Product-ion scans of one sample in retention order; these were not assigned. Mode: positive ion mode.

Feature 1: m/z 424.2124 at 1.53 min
         m/e       height
    329.1373            7
    312.1297            4
    311.1273           28
    283.1322            3
    265.1227            3
    234.0650           27
    217.0571            8
    216.0541          100
    199.0461            8
    198.0435          100
    188.0596            3
    170.0482            6
    152.0388            3
     84.9594            4

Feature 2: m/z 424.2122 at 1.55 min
         m/e       height
    329.1385           10
    312.1304            5
    311.1278           36
    301.1442            3
    283.1331            5
    265.1225            6
    235.0686            2
    234.0647           27
    217.0568           10
    216.0540           94
    199.0466            7
    198.0433          100
    188.0592            3
    170.0484            6
    152.0376            5
     84.9594            4

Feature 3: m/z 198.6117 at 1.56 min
         m/e       height
    189.0636            5
    188.0590           69
    186.0212           23
    171.0499            8
    170.0483          100
    166.0154            5
    160.0781            5
    153.0395            6
    152.0370           79
    151.0755           54
    150.0244            5
    142.0683           24
    133.0639            9
     96.0817           13
     84.9608           53

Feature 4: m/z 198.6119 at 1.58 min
         m/e       height
    188.0601           45
    186.0209           12
    171.0534            7
    170.0483          100
    168.0114            8
    160.0797           14
    154.0328            6
    152.0380           75
    151.0750           53
    142.0678            7
    133.0637           16
    124.9755            5
    122.9492            4
    114.0900            6
     96.0808           13
     84.9592           32

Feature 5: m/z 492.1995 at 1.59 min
         m/e       height
    397.1257           29
    380.1159           15
    379.1143           43
    304.1382           14
    303.1389           87
    302.0554           27
    301.1432           26
    286.1294           20
    285.1283           92
    284.1340           10
    284.0415           54
    283.1344           68
    267.0362           10
    266.1198            8
    266.0307           48
    265.1232           62
    249.1576           38
    208.0651           61
    190.0547           82
    173.0444            8
    172.0443          100
    136.0737           83

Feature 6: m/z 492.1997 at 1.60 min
         m/e       height
    397.1230           32
    380.1233           17
    379.1152           50
    303.1389           95
    302.0534           39
    301.1428           51
    286.1290           14
    285.1296          100
    284.0435           60
    283.1343           70
    266.0301           66
    265.1234           68
    249.1575           57
    209.0678           16
    208.0664           67
    191.0570           11
    190.0551           95
    172.0446           87
    152.9477           11
    152.0384           10
    137.0763           12
    136.0734           97

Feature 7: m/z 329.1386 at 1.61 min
         m/e       height
    300.1074           13
    299.1032           81
    282.0964           11
    281.0930           61
    279.0802            6
    232.0264           18
    216.0564            9
    214.0155           34
    200.0019            8
    198.0427           16
    189.0360            5
    188.0365           32
    186.0239           10
    171.0284            8
    170.0262          100
     96.0813           23

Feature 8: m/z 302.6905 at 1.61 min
         m/e       height
    301.1454            9
    283.1324           17
    265.1214           18
    246.1491           32
    237.1436            5
    210.1200            4
    209.1674            5
    208.1194            4
    206.0712            8
    199.1129           44
    190.1084           13
    188.0571            9
    170.0485           17
    160.0803           64
    153.0710            3
    152.0782            3
    152.0380            9
    151.0750          100
    142.0699           34
    133.0649           33
    114.0905           12
     96.0804           13

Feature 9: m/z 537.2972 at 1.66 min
         m/e       height
    492.2953            5
    491.2909           18
    330.1398            8
    329.1378           48
    315.1213            2
    313.1344            3
    312.1315           17
    311.1277          100
    302.1457            3
    301.1447           12
    284.1335            2
    283.1323           12
    265.1235           12
    249.1590            3

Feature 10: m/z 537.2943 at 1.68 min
         m/e       height
    492.2923            5
    491.2893           17
    424.2167            2
    330.1358            5
    329.1382           48
    313.1269            3
    312.1306           22
    311.1281          100
    302.1460            3
    301.1426           15
    283.1326            9
    265.1239           15
    249.1586            2

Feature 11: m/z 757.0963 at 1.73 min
         m/e       height
    646.0295            4
    645.0093           16
    644.0103          100
    136.0727           23

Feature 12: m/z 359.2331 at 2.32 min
         m/e       height
    311.1298            2
    301.1429            7
    283.1320            8
    266.1248            2
    265.1255            9
    250.1578            6
    249.1570          100
    247.1518            3
    246.1480           53
    237.1430           11
    211.1081            3
    209.1622            2

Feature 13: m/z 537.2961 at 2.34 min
         m/e       height
    492.2976            6
    491.2935           12
    330.1396            9
    329.1390           48
    312.1299           22
    311.1274          100
    301.1468           17
    283.1298           13
    250.1614            5
    249.1558           19

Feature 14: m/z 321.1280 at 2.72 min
         m/e       height
    319.1361          100
    303.1414            2
    277.0942            2
    262.1327            4
    261.1311           30
    233.0687            5
    207.0525            3
    189.0420            4
    145.0179            2
    100.9935            3

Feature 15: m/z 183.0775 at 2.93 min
         m/e       height
    181.0389           13
    163.0279           56
    161.0641           17
    161.0092            6
    152.1448            6
    146.0217            6
    145.0164          100
    143.0007           11
    139.0513           51
    138.1283            5
    137.0117           11
    133.0185            4
    126.0430            7
    124.9905           18
    124.1127            6
    122.9965            4
    119.0010           27
    117.0399            8
    115.0066            6
    112.9927            5
    100.9905           93
     98.9751            8

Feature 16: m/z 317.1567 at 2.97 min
         m/e       height
    317.1559          100
    144.9813            2

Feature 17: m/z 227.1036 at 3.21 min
         m/e       height
    227.1040           11
    207.0534           45
    205.0908           19
    190.0470            6
    189.0438           81
    187.0282            6
    183.0783           22
    181.0386           11
    174.0708            6
    171.0331            6
    163.0272           67
    161.0641           56
    152.0585            6
    148.0564            6
    145.0167          100
    139.0514           35
    137.0110            6
    126.0420           11
    124.9907            8
    119.0006           18
    104.0306            6
    100.9916           44

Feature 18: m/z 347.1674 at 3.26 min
         m/e       height
    347.1671          100
    228.1591            7
    168.8623            4

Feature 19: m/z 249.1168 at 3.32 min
         m/e       height
    249.1162           29
    234.0715            5
    233.0698           85
    227.1043           25
    225.0627            5
    207.0532           49
    205.0901           29
    189.0433           89
    183.0773           22
    181.0382           12
    174.0701            6
    163.0278           57
    161.0645           45
    152.0588            7
    148.0561            5
    145.0170          100
    143.0012            7
    139.0504           29
    126.0430            4
    119.0009           15
    115.0056            5
    100.9905           38

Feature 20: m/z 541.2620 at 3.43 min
         m/e       height
    541.2626          100
    539.2667           99
    481.2659            7

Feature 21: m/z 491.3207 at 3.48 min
         m/e       height
    133.0901          100

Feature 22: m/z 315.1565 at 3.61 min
         m/e       height
    315.1558          100
    293.1422           35
    278.0989           15
    277.0965           58
    271.1304            8
    259.0832            9
    251.0808           30
    240.1164           10
    234.0700            9
    233.0693           73
    207.0541           37
    205.0898           20
    196.0849           23
    189.0426           67
    183.0766            9
    174.0711           27
    163.0288           31
    161.0634           38
    149.0589            8
    145.0171           27
    100.9897           18
     89.0597            8

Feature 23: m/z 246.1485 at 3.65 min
         m/e       height
    246.1486           41
    237.1433          100
    228.1379           86
    224.1407           14
    219.1346           17
    215.1338           11
    210.1315           12
    202.0387            5
    201.1252           10
    196.1009            4
    192.1169            6
    187.1044            6
    184.0288            9
    183.1090           10
    183.0468            4
    178.0948            4
    174.1048           10
    166.0175           12
    165.0329            9
    148.0065           10
    142.0691            5
    109.0768            6

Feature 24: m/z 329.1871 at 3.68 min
         m/e       height
    177.1093           14
    133.0857           25
     89.0594          100
     73.0639            9

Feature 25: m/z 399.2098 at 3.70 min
         m/e       height
    399.2064          100
    396.6999           16
    341.2447           12
    115.9572           14

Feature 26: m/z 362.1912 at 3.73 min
         m/e       height
    362.1913          100
    360.1844           10
    359.6862           16
    359.1803            5
    337.6703            9
    337.1737            5
    330.6695            5
    321.1199            5
    293.6843            4
    278.1021            5
    277.1003            6
    259.0800            4
    234.0706            5
    233.0671           11
    207.0520            6
    189.0428            9
    177.1120            5
    145.0172            8
    144.0771            5
    133.0852           10
    114.0911            6
     89.0590           20

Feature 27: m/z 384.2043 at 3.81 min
         m/e       height
    384.2037          100
    382.1991            4
    381.6956           15
    381.1921            3
    233.0703            7
    207.0490            3
    189.0443            8
    145.0171            4
     89.0604           10

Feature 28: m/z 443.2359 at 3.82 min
         m/e       height
    443.2357          100
    440.7322           19
    440.2263           18
    393.2108            9
    321.1539            8
    284.1187            6
    233.0717            8

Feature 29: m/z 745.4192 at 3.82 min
         m/e       height
    745.4207          100
    743.4115            4

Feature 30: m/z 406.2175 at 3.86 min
         m/e       height
    406.2175          100
    404.2128            5
    403.7114            8
    403.2078            4
    277.0991            3
    240.1126            2
    233.0712            5
    207.0541            2
    189.0420            2
    177.1114            3
    133.0852            6
     89.0603            6

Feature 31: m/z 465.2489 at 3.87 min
         m/e       height
    465.2503           29
    463.3247          100
    462.7463            3
    462.2422            7
    277.0933            2
    114.0902            3
     89.0589            3

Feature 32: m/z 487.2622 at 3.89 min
         m/e       height
    487.2606          100
    485.7532            1
    485.2566            3
    484.7565           12
    484.2519           22
    482.2643            1
    462.7357            2
    462.2407            4
    449.2310            2
    437.2355            4
    405.2094            1
    393.2096            4
    375.1960            1
    361.1811            2
    349.1767            2
    305.1576            3
    277.0954            1
    265.0790            2
    261.1306            2
    189.0446            2
    177.1104            2
    133.0837            2

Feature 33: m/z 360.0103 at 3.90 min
         m/e       height
    350.7313           46
    350.2276           71
    341.2234           26
    332.7096           21
    294.1872           67
    293.6864          100
    293.2076           23
    285.1830           27
    238.1552           21
    237.1413           74
    228.1390           23
    114.0899           25
     96.0842           22

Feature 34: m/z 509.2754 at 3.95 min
         m/e       height
    509.2760          100
    507.2677            4
    506.7701           10
    506.2645           13
    493.2603            2
    484.2535            1
    481.2691            2
    449.2454            2
    438.2424            1
    437.2382            4
    405.2163            2
    393.2053            3
    349.1856            2
    305.1572            1
    277.0994            1
    261.1321            1
    233.0702            1
    177.1092            2
    166.0919            1
    133.0865            2
     89.0592            1

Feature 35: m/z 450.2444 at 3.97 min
         m/e       height
    450.2433          100
    447.7365            7
    447.2327           19
    240.1095            3
    218.0993            4
    177.1078            4
    133.0874            4
     89.0599            4

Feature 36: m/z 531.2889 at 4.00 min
         m/e       height
    531.2881          100
    529.2870            3
    528.7795            8
    528.2831           13
    506.2709            3
    493.2659            2
    437.2429            2
    405.2068            2
    394.2118            1
    393.2076            2
    349.1842            1
    233.0708            2
    231.1223            2
    207.0574            2
    187.0941            4
    185.1170            2
    166.0909            1
    133.0845            5
     89.0592            2

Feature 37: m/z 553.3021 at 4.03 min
         m/e       height
    553.3008          100
    551.7870            1
    551.2822            3
    550.7930            6
    550.2913            8
    528.7720            1
    528.2808            1
    525.2810            1
    494.2772            1
    481.2547            2
    449.2232            1
    437.2315            1
    393.2027            1
    349.1837            2
    305.1568            1
    144.0737            1
    133.0840            2
     89.0583            2

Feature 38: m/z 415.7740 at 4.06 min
         m/e       height
    415.7740          100
    407.7688            3
    407.2695           13
    406.7737           13
    397.7537            2
    378.2084            2
    354.2247            2
    351.2220            3
    350.2287           11
    341.7228            3
    341.2239            3
    294.6904            4
    294.1866           13
    293.6839           14
    285.1775            2
    280.6961            4
    246.1529            3
    237.1444           11
    228.1404            2
    209.1633            4
    114.0907            5
     96.0839            3

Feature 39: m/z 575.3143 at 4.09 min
         m/e       height
    575.3157          100
    573.3191            4
    572.8073            6
    572.3032           13
    572.0275            5
    525.2900            6

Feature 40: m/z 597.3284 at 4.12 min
         m/e       height
    597.3285          100
    594.8224            9
    594.3248           11
    133.0885            5

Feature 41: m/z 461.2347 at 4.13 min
         m/e       height
    461.2357          100
    287.1458            5
    114.0901            5

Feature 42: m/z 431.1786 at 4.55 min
         m/e       height
    431.1783          100
    429.1526            1
    425.1688            1
    288.0659            1
    287.0640           12
    185.1149            3
    124.9373           14

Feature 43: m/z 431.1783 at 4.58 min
         m/e       height
    431.1775          100
    416.2306            1
    415.2337            1
    375.1072            1
    288.0682            1
    287.0633           12
    186.1174            1
    185.1142            4
    163.0714            1
    142.9482            1
    124.9372           20

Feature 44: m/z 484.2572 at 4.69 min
         m/e       height
    484.2540           18
    273.1683           22
    230.1456           25
    229.1440          100
    215.1281           17
    139.1124            9

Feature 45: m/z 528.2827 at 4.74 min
         m/e       height
    528.2834           28
    493.3004            7
    361.2198            6
    317.1961           10
    273.1703           14
    260.1563            6
    259.1568            6
    230.1509           26
    229.1436          100
    215.1286           17
    133.0885            8

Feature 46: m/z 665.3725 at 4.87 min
         m/e       height
    665.3710          100
    662.4111            5
    622.0261           10

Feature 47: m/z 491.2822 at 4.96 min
         m/e       height
    491.2831          100
    265.0816           11
    185.1151            5
    119.1610            7

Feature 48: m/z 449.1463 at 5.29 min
         m/e       height
    395.1004            5
    394.0916           18
    393.0867           64
    338.0254           12
    337.0230          100
    260.9927            5
    227.0465            6
    175.0151            7
    163.0141            8
    151.0136            6
     83.0481           11

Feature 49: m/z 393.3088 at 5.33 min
         m/e       height
    393.3093          100
    376.3051            6
    375.3016           37
    357.2910            7
    280.2318           10
    271.9303            7
    267.2511           17
    266.2463           70
    179.1467            5
    147.1160            5
    109.1006            9
     97.0640            5
     93.9809            6

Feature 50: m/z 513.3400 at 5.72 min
         m/e       height
    513.3398          100
    511.3200            4
    323.2593           10

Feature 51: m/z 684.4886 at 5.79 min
         m/e       height
    324.2657           23
    323.2603          100

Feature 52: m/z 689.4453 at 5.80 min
         m/e       height
    689.4448          100
    687.4191            2
    324.2645            1
    323.2565            3
     80.9472            1

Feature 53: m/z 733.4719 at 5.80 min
         m/e       height
    733.4720          100
    731.4481            2
    730.4500            2
    324.2585            3
    323.2563            5

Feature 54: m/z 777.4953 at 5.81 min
         m/e       height
    777.4960          100
    775.4830            5
    774.4708            3

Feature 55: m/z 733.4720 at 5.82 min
         m/e       height
    733.4710          100
    731.4528            4
    730.4413            2
    323.2580            8

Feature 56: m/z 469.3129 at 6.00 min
         m/e       height
    469.3128          100
    467.3004            3
    319.2232            1
    261.1301            6
    260.1171           11
    259.1151           60
    173.0776            5
    171.0619            8
    127.0361            2

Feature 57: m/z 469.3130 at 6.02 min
         m/e       height
    469.3141          100
    467.2931            1
    365.2681            3
    321.2390            2
    261.1306            2
    260.1174            6
    259.1145           28
    215.0885            3
    174.0814            1
    173.0789            6
    172.0634            1
    171.0633            7
    129.0522            2
    127.0372            2

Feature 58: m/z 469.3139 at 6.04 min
         m/e       height
    469.3140          100
    467.2943            4
    319.2289            1
    261.1302            7
    260.1187            9
    259.1156           65
    217.1046            6
    216.0927            3
    215.0897           17
    173.0775            3
    171.0613            5

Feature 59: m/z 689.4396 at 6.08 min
         m/e       height
    689.4443          100
    687.4326           19
    686.3914            3

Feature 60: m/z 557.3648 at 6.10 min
         m/e       height
    557.3651          100
    555.3508           21
    305.1549            4
    304.1414            2
    303.1435            9

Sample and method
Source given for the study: Marine Sediment
MS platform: impact
Sample: material: marine reef sediment; method: C18 RP-UHPLC, positive mode, Bruker maXis Impact; extract: 50% methanol
Project: SEED Sediment Samples Dec 2018
